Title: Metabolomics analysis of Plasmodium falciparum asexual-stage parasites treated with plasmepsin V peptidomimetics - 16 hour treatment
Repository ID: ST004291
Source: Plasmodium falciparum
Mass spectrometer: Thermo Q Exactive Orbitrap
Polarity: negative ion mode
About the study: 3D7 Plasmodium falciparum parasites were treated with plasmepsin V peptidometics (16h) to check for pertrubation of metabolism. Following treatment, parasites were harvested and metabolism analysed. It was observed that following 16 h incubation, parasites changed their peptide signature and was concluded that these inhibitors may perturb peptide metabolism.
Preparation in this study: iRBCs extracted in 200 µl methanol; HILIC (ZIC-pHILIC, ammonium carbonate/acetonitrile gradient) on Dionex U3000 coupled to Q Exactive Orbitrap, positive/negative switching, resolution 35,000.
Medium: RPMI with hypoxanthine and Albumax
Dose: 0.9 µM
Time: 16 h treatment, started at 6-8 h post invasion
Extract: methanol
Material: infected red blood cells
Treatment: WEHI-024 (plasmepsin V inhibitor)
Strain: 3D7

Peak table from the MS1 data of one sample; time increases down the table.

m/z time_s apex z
526.706 948 5.7e4 -
952.469 948 4.5e4 -
514.683 949 2.2e5 -
392.784 949 1.2e5 -
575.686 949 1.1e5 -
160.927 949 8.5e4 -
874.557 949 8.2e4 -
713.600 949 8.0e4 -
725.622 949 7.2e4 -
160.968 949 6.9e4 -
686.667 949 5.4e4 -
236.822 949 4.9e4 -
740.640 949 4.1e4 -
750.557 950 1.2e5 -
637.688 950 1.1e5 -
705.645 950 8.1e4 -
594.664 950 6.3e4 -
516.682 950 5.0e4 -
813.562 950 4.3e4 -
744.600 951 5.7e4 -
743.603 951 5.1e4 -
156.920 951 4.7e4 -
162.954 952 1.9e5 -
116.952 952 1.5e5 -
160.935 952 9.7e4 -
160.960 952 9.4e4 -
236.894 952 4.3e4 -
105.936 953 5.7e4 -
593.670 954 6.6e4 -
810.578 955 5.9e4 -
116.976 955 4.7e4 -
206.947 956 8.3e4 -
542.698 956 4.5e4 -
543.696 956 4.5e4 -
158.025 956 4.3e4 -
466.716 957 1.4e5 -
750.574 957 9.5e4 -
161.046 957 7.3e4 -
116.945 957 6.9e4 -
772.621 957 4.7e4 -
317.147 957 4.4e4 -
510.704 958 2.0e5 1
610.664 958 1.4e5 -
710.621 958 1.3e5 -
317.058 958 1.2e5 -
886.497 958 6.1e4 -
848.540 958 5.6e4 -
560.688 958 5.2e4 -
692.639 958 4.8e4 -
260.026 958 4.7e4 -
502.693 959 1.2e5 -
474.751 959 9.4e4 -
629.648 959 6.1e4 -
384.771 959 6.1e4 -
608.683 959 6.0e4 -
573.700 959 4.8e4 -
686.591 960 7.2e4 -
208.894 960 6.2e4 -
922.469 960 5.3e4 -
579.670 960 5.2e4 -
270.858 961 1.9e5 -
444.747 961 1.3e5 -
412.747 961 1.2e5 -
434.794 961 9.4e4 -
646.640 961 8.4e4 -
334.838 961 7.5e4 -
154.934 961 7.1e4 -
448.725 961 6.8e4 -
227.167 961 5.5e4 -
888.492 961 5.4e4 -
446.725 962 1.9e5 -
364.781 962 1.7e5 -
546.681 962 1.6e5 -
508.726 962 1.5e5 -
310.813 962 1.4e5 -
236.881 962 1.2e5 -
136.924 962 1.1e5 -
820.531 962 6.6e4 -
697.617 962 6.2e4 -
290.849 962 5.7e4 -
506.745 962 5.5e4 -
958.447 962 4.8e4 -
756.557 962 4.6e4 -
658.588 962 4.6e4 -
615.644 962 4.4e4 -
466.812 962 4.3e4 -
276.834 962 4.3e4 -
780.581 962 4.1e4 -
406.791 963 1.9e5 -
368.835 963 1.6e5 -
330.879 963 1.5e5 -
620.616 963 1.5e5 -
178.915 963 1.4e5 -
482.702 963 1.3e5 -
582.657 963 1.2e5 -
214.892 963 1.1e5 -
580.679 963 1.0e5 -
254.846 963 9.4e4 -
684.598 963 9.1e4 1
618.637 963 8.9e4 -
822.522 963 8.4e4 -
586.636 963 7.9e4 -
544.701 963 6.8e4 -
542.726 963 6.8e4 -
856.506 963 6.8e4 -
213.908 963 6.2e4 -
782.574 963 6.2e4 -
174.918 963 6.2e4 -
858.496 963 6.1e4 -
290.804 963 6.1e4 -
754.568 963 5.8e4 -
720.573 963 5.7e4 -
261.137 963 5.7e4 -
597.656 963 5.6e4 -
366.779 963 5.6e4 -
512.708 963 5.5e4 -
237.124 963 5.4e4 -
504.769 963 4.6e4 -
666.614 963 4.5e4 -
920.486 963 4.3e4 -
134.047 964 1.1e5 -
656.592 964 9.7e4 -
622.614 964 7.5e4 -
538.669 964 6.7e4 -
647.636 964 6.2e4 -
578.676 964 5.9e4 -
698.607 964 5.5e4 -
722.564 964 5.4e4 -
996.406 964 5.0e4 -
634.624 964 4.9e4 -
798.567 964 4.6e4 -
962.420 964 4.6e4 -
310.794 964 4.4e4 -
794.508 964 4.2e4 -
198.924 965 1.8e5 -
374.793 965 1.8e5 -
333.059 965 9.7e4 -
98.974 965 5.8e4 -
746.596 966 9.5e4 -
830.481 966 5.3e4 -
160.924 966 5.1e4 -
930.441 966 4.2e4 -
208.903 967 5.4e4 -
152.927 967 4.8e4 -
598.652 967 4.2e4 -
330.802 968 1.2e5 -
784.556 968 9.5e4 -
160.963 968 8.5e4 -
504.691 968 5.7e4 -
682.617 968 4.3e4 -
550.660 969 8.8e4 -
713.476 969 7.1e4 -
256.863 969 4.9e4 -
160.968 969 4.5e4 -
410.769 969 4.3e4 -
884.512 969 4.2e4 -
584.638 970 1.8e5 -
445.053 970 1.8e5 -
672.664 970 1.2e5 -
886.496 970 6.8e4 -
468.715 970 6.5e4 -
541.707 970 5.5e4 -
492.726 970 4.9e4 -
182.970 970 4.8e4 -
451.304 970 4.6e4 -
548.659 971 1.4e5 -
101.024 971 1.4e5 -
512.708 971 5.6e4 -
491.729 971 5.0e4 -
772.622 971 4.9e4 -
572.707 972 1.6e5 -
116.974 972 1.1e5 -
160.972 972 8.1e4 -
786.544 972 6.9e4 -
560.687 972 5.7e4 -
160.931 972 4.8e4 -
748.580 973 1.2e5 -
543.697 973 6.7e4 -
850.529 973 6.6e4 -
254.861 973 5.5e4 -
191.056 973 4.9e4 -
648.621 973 1.1e5 1
561.683 973 6.8e4 -
680.620 973 5.2e4 -
655.670 974 5.0e4 -
924.452 976 4.9e4 -
912.529 976 4.7e4 -
692.637 977 4.6e4 -
290.036 977 4.4e4 -
663.630 977 4.3e4 -
116.944 978 8.8e4 -
160.923 978 6.1e4 -
743.612 978 5.1e4 1
686.581 978 4.9e4 -
693.631 978 4.6e4 -
260.125 978 4.5e4 -
116.974 979 9.1e4 -
160.975 979 6.0e4 -
524.713 980 6.6e4 -
574.686 981 1.4e5 1
736.645 981 8.9e4 -
573.699 981 5.8e4 -
738.643 981 5.6e4 -
611.661 981 4.9e4 -
661.639 981 4.6e4 -
788.528 981 4.4e4 -
876.559 981 4.3e4 -
676.643 982 9.5e4 -
774.607 982 7.5e4 1
116.953 982 6.4e4 -
874.565 982 5.7e4 -
673.660 982 5.2e4 -
850.520 982 5.2e4 -
555.712 982 5.2e4 -
810.580 982 4.9e4 1
652.600 982 4.6e4 -
888.481 982 4.4e4 -
149.046 982 4.4e4 -
440.770 982 4.4e4 -
269.088 983 1.5e5 -
523.720 983 6.3e4 -
160.927 983 6.3e4 -
542.699 983 6.2e4 -
711.618 983 5.9e4 -
160.968 983 4.5e4 -
486.753 983 4.3e4 -
798.644 983 4.2e4 -
674.648 984 1.6e5 -
432.737 984 7.4e4 -
650.611 984 7.1e4 -
592.679 984 5.9e4 -
492.721 984 4.7e4 -
556.709 984 4.4e4 -
160.935 985 6.3e4 -
655.671 985 5.7e4 -
505.735 985 5.2e4 -
698.689 985 4.7e4 -
605.691 986 4.6e4 -
512.682 987 1.6e5 -
812.564 987 6.4e4 -
836.602 987 5.1e4 -
593.673 987 4.9e4 -
678.637 987 4.1e4 -
514.682 988 9.4e4 -
537.731 988 6.0e4 -
642.658 988 5.1e4 -
133.023 988 5.0e4 -
662.630 988 5.0e4 -
643.653 988 4.7e4 -
640.684 988 4.2e4 -
612.644 989 1.1e5 -
750.571 989 8.8e4 -
598.731 989 8.2e4 -
638.686 990 9.7e4 -
848.537 990 5.6e4 -
116.975 991 6.6e4 -
776.601 991 4.4e4 -
525.709 991 4.2e4 -
675.649 991 4.2e4 -
625.668 991 4.2e4 -
473.743 991 4.1e4 -
712.608 992 1.2e5 1
203.067 992 9.5e4 -
624.671 992 5.9e4 -
170.970 992 5.4e4 -
437.776 992 4.5e4 -
116.944 993 4.3e4 -
319.044 994 1.6e5 -
474.726 995 1.8e5 -
714.600 995 5.3e4 -
850.526 995 4.8e4 -
282.020 996 8.6e4 -
650.601 996 6.6e4 -
289.115 997 4.4e4 -
261.028 998 1.4e5 -
603.004 998 1.3e5 1
636.688 999 1.8e5 -
496.711 999 4.8e4 -
189.052 1007 6.8e4 -
742.070 1013 1.7e5 1
296.978 1013 5.0e4 -
520.756 1013 4.8e4 -
349.054 1014 5.2e4 -
532.685 1014 4.2e4 -
260.026 1014 5.9e4 -
294.180 1014 4.7e4 -
454.880 1019 4.4e4 -
161.046 1020 6.2e4 -
316.969 1020 5.8e4 -
279.012 1021 6.6e4 -
354.925 1021 5.3e4 -
425.081 1022 7.5e4 1
358.799 1023 9.0e4 -
420.800 1023 6.9e4 -
359.120 1023 4.1e4 -
312.831 1025 5.3e4 -
320.845 1026 8.9e4 -
458.751 1027 5.4e4 -
394.775 1028 6.9e4 -
392.776 1029 6.0e4 -
356.820 1030 7.1e4 -
276.854 1032 1.3e5 -
354.819 1032 6.0e4 -
105.936 1033 5.6e4 -
254.862 1035 1.9e5 -
132.030 1035 1.4e5 -
328.795 1036 4.7e4 -
241.012 1038 1.2e5 -
222.885 1038 5.2e4 -
247.057 1039 4.6e4 -
376.023 1040 1.4e5 1
413.978 1040 7.4e4 -
725.013 1043 1.2e5 1
713.476 1044 7.2e4 1
617.356 1044 5.1e4 1
687.058 1045 2.1e5 1
90.971 1046 1.8e5 -
747.079 1046 9.7e4 1
671.082 1046 9.5e4 1
633.128 1046 9.4e4 1
709.124 1046 8.2e4 1
822.989 1046 6.4e4 -
727.011 1046 5.0e4 -
785.036 1047 8.3e4 1
709.038 1048 7.5e4 -
90.971 1052 1.7e5 -
320.920 1052 4.7e4 -
96.960 1053 4.7e4 -
516.333 1053 4.6e4 -
222.942 1054 1.4e5 -
200.942 1054 8.5e4 -
236.024 1054 8.2e4 -
317.147 1054 7.1e4 -
156.952 1055 6.2e4 -
203.104 1056 9.2e4 1
90.971 1057 1.9e5 -
206.968 1057 5.1e4 -
138.942 1058 1.5e5 -
256.864 1059 1.6e5 -
290.839 1060 9.6e4 -
292.842 1060 6.2e4 -
260.880 1061 5.2e4 -
261.073 1061 4.4e4 -
505.989 1062 1.1e5 1
236.874 1063 5.9e4 -
232.903 1065 1.2e5 -
260.125 1065 5.7e4 -
310.843 1065 4.6e4 -
312.820 1067 5.2e4 -
247.058 1068 1.1e5 -
96.960 1068 7.0e4 -
174.918 1069 1.7e5 -
270.849 1071 7.2e4 -
325.185 1071 5.1e4 -
274.866 1072 1.1e5 -
174.947 1074 9.6e4 -
588.076 1074 4.7e4 1
208.894 1075 1.9e5 -
272.864 1075 7.1e4 -
240.891 1076 7.9e4 -
176.936 1076 5.7e4 -
194.947 1077 1.3e5 -
204.914 1078 1.3e5 -
172.958 1078 6.2e4 -
308.058 1078 5.2e4 -
88.988 1078 4.9e4 -
226.895 1079 5.4e4 -
192.920 1080 1.4e5 -
569.265 1080 5.1e4 -
216.929 1083 8.2e4 -
136.962 1083 5.5e4 -
180.952 1083 5.2e4 -
258.892 1084 4.3e4 -
88.988 1085 7.1e4 -
254.875 1087 6.1e4 -
158.944 1087 5.9e4 -
188.957 1089 4.2e4 -
261.138 1091 4.6e4 -
296.846 1091 4.1e4 -
166.023 1094 1.0e5 -
264.942 1094 6.7e4 -
270.840 1100 4.1e4 -
174.909 1104 1.1e5 -
98.956 1106 5.3e4 -
275.018 1107 5.6e4 -
312.950 1110 4.8e4 -
527.932 1110 4.2e4 -
388.935 1112 9.8e4 -
152.986 1112 5.7e4 -
376.044 1113 2.0e5 1
489.982 1113 1.8e5 1
392.012 1113 1.6e5 1
604.070 1113 7.3e4 -
413.996 1113 5.8e4 -
474.011 1114 1.8e5 1
176.527 1114 1.5e5 -
587.951 1114 8.4e4 1
180.943 1114 4.5e4 -
452.029 1115 2.5e5 1
282.953 1115 9.6e4 -
